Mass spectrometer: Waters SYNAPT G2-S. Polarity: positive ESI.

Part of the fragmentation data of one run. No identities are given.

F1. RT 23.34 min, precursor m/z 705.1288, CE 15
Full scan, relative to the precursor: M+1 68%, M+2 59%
Strong, 20-100% at m/z 705.128.
Medium, 5-20% at m/z 341.022; 401.760; 604.289; 605.322; 643.963.
Weak, 0-5% at m/z 158.047; 163.074; 221.089; 227.197; 384.150; 523.305; 621.637; 664.332.

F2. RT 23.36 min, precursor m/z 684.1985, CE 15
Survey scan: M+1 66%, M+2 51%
Strong, 20-100% at m/z 147.066; 207.033; 221.084; 281.051; 341.016; 342.016; 355.069; 429.087; 430.085.
Medium, 5-20% at m/z 266.998; 324.983; 343.016; 400.982; 684.194.

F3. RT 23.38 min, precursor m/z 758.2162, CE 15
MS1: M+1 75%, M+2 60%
Strong, 20-100% at m/z 147.066; 221.083; 281.050; 282.051; 341.016; 415.034.
Medium, 5-20% at m/z 207.031; 266.999; 326.963; 342.017; 355.068; 429.085; 503.103; 758.217.

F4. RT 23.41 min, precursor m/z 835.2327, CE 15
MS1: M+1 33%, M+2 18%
Strong, 20-100% at m/z 221.085; 223.081; 281.051; 282.049; 283.049; 343.013; 355.067; 356.069; 357.066.
Medium, 5-20% at m/z 328.960; 341.018; 402.980; 431.081; 431.092.

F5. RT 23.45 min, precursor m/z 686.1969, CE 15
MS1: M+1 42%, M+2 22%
Strong, 20-100% at m/z 147.067; 207.032; 221.083; 281.052; 341.017; 342.017; 343.015; 355.067; 356.070; 357.070; 429.086; 430.089; 431.084; 686.200.

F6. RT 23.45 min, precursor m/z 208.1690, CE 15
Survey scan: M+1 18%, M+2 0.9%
Strong, 20-100% at m/z 178.123; 192.138; 193.145; 208.170.
Medium, 5-20% at m/z 149.081; 151.098; 162.092; 176.107; 177.116; 178.117; 193.151; 193.170; 194.147.
Weak, 0-5% at m/z 165.113.

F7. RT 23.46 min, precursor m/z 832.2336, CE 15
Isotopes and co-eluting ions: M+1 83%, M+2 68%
Strong, 20-100% at m/z 221.084; 266.999; 281.050; 282.051; 341.016; 355.068; 356.069; 357.067.
Medium, 5-20% at m/z 147.066; 207.032; 222.084; 326.966; 400.983; 832.227.

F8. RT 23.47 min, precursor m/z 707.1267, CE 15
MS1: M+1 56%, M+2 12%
Strong, 20-100% at m/z 367.107; 453.359; 693.164; 693.174; 693.187; 707.118; 707.134.
Medium, 5-20% at m/z 103.073; 266.282; 325.750; 438.391; 521.251; 598.426; 630.993.

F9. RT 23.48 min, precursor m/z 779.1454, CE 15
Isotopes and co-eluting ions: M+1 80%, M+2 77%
Strong, 20-100% at m/z 779.144.
Medium, 5-20% at m/z 629.744; 677.454; 689.262; 690.067.
Weak, 0-5% at m/z 257.176; 292.299; 311.292; 508.485; 550.724; 593.766; 732.424; 751.894; 766.843.

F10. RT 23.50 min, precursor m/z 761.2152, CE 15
Strong, 20-100% at m/z 147.066; 207.030; 221.085; 281.050; 282.051; 283.046; 341.018; 342.018; 343.012; 505.103; 761.210.
Medium, 5-20% at m/z 326.963; 431.086; 537.841.

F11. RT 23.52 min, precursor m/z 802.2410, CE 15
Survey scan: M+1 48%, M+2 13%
Strong, 20-100% at m/z 176.873; 218.104; 228.157; 267.000; 283.257; 355.158; 415.218; 526.545; 665.421; 701.307; 711.128; 717.353; 776.674; 787.667.

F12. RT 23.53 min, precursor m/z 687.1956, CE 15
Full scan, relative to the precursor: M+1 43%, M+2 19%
Strong, 20-100% at m/z 207.031; 221.082; 223.082; 266.998; 267.998; 341.017; 342.014; 343.010; 343.017; 355.068; 357.067; 430.089; 431.083; 432.086.

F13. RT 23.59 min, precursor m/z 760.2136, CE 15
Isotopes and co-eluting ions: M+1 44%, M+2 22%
Strong, 20-100% at m/z 147.065; 221.084; 281.049; 282.050; 283.044; 341.016; 342.017; 343.014; 355.067.
Medium, 5-20% at m/z 207.031; 222.081; 283.050; 326.966; 760.214.

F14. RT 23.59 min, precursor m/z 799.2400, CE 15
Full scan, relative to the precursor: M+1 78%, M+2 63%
Strong, 20-100% at m/z 187.175; 284.269; 285.724; 418.435; 458.857; 552.510; 558.493; 642.850; 673.558; 674.702; 727.901; 760.595; 770.802; 771.399.

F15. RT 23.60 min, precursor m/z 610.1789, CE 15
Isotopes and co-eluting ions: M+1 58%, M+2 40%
Strong, 20-100% at m/z 221.084; 266.997; 281.050; 355.069; 356.068.
Medium, 5-20% at m/z 147.065; 265.017; 267.994; 268.000; 282.048; 326.961; 357.067; 400.976; 401.982.

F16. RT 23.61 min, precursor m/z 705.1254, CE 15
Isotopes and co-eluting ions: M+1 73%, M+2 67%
Strong, 20-100% at m/z 705.125.
Medium, 5-20% at m/z 195.113; 385.041; 407.165; 416.870; 439.700; 440.759; 452.376.
Weak, 0-5% at m/z 157.100; 201.133; 296.248; 329.131; 507.109; 703.400.

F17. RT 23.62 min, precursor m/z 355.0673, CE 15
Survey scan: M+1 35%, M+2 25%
Strong, 20-100% at m/z 303.072.
Medium, 5-20% at m/z 174.096; 208.871; 222.935; 250.964; 267.000; 267.998; 268.977; 325.002; 326.963; 339.183; 355.065.
Weak, 0-5% at m/z 268.991; 340.188.

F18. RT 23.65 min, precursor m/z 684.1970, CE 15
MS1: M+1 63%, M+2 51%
Strong, 20-100% at m/z 147.066; 207.032; 221.084; 266.998; 281.050; 341.016; 342.016; 343.015; 355.068; 429.086; 430.087; 684.196.
Medium, 5-20% at m/z 356.067; 400.981.

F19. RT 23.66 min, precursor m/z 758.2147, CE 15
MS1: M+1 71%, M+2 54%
Strong, 20-100% at m/z 147.065; 221.084; 281.049; 282.049; 341.016; 355.068.
Medium, 5-20% at m/z 207.031; 283.047; 326.964; 342.016; 415.034; 429.087; 503.105; 758.217.

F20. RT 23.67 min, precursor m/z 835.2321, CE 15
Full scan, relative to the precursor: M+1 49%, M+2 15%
Strong, 20-100% at m/z 147.067; 221.082; 222.084; 266.998; 281.047; 283.047; 341.014; 343.017; 355.067; 356.068; 357.065; 358.067; 402.980; 835.235.

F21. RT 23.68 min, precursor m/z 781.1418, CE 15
Strong, 20-100% at m/z 781.141.
Medium, 5-20% at m/z 133.089; 227.198; 383.781; 465.233; 495.440; 523.459; 548.244; 566.474; 599.151; 659.413; 662.574; 679.441; 733.567.

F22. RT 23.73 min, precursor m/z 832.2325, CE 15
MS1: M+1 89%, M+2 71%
Strong, 20-100% at m/z 221.083; 266.997; 281.050; 341.016; 355.067; 356.068.
Medium, 5-20% at m/z 147.067; 207.032; 282.049; 326.965; 357.069; 400.983; 415.034; 832.235.

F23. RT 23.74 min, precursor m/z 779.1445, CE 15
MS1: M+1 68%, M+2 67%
Strong, 20-100% at m/z 779.143.
Medium, 5-20% at m/z 468.712; 567.673; 721.835; 736.476.
Weak, 0-5% at m/z 114.893; 229.188; 265.220; 596.349; 636.692; 689.841; 695.864; 710.783; 743.772.

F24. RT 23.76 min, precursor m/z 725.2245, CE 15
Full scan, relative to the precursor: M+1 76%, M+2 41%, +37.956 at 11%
Strong, 20-100% at m/z 122.105; 147.117; 236.145; 281.049; 329.962; 333.199; 359.211; 416.029; 482.374; 487.772; 495.437; 555.192; 565.527; 669.187.

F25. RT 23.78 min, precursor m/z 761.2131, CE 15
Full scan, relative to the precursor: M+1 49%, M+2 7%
Strong, 20-100% at m/z 147.064; 281.048; 281.053; 282.050; 283.048; 284.051; 341.017; 342.015; 343.012; 505.101; 761.216.
Medium, 5-20% at m/z 223.081; 355.069; 357.064.

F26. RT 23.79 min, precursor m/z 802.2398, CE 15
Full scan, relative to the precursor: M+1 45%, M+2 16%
Strong, 20-100% at m/z 184.074; 185.069; 241.000; 268.273; 341.146; 392.848; 469.111; 522.002; 611.751; 679.741; 737.722; 745.977; 788.780; 799.867.

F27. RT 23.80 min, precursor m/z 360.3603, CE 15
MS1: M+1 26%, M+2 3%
Strong, 20-100% at m/z 268.300; 360.360.
Medium, 5-20% at m/z 105.031; 117.072; 165.200; 269.304; 280.324; 286.198; 313.197; 327.848; 327.960; 341.013.
Weak, 0-5% at m/z 327.982; 328.965.

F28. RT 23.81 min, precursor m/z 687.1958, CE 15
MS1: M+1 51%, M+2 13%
Strong, 20-100% at m/z 147.067; 207.030; 221.084; 266.996; 281.048; 341.016; 342.014; 343.015; 355.068; 357.064; 430.083; 431.082; 431.092; 432.082.

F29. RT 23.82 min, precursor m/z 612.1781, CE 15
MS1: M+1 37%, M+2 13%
Strong, 20-100% at m/z 148.065; 149.044; 221.082; 266.997; 267.996; 268.993; 281.050; 355.063; 355.071; 356.064; 356.071; 357.066; 401.981; 402.983.

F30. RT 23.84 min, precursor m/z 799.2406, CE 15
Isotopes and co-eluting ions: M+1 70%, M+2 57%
Strong, 20-100% at m/z 130.942; 171.045; 339.980; 343.143; 462.003; 479.102; 533.687; 547.357; 554.419; 569.559; 652.138; 660.730; 668.844; 776.731.
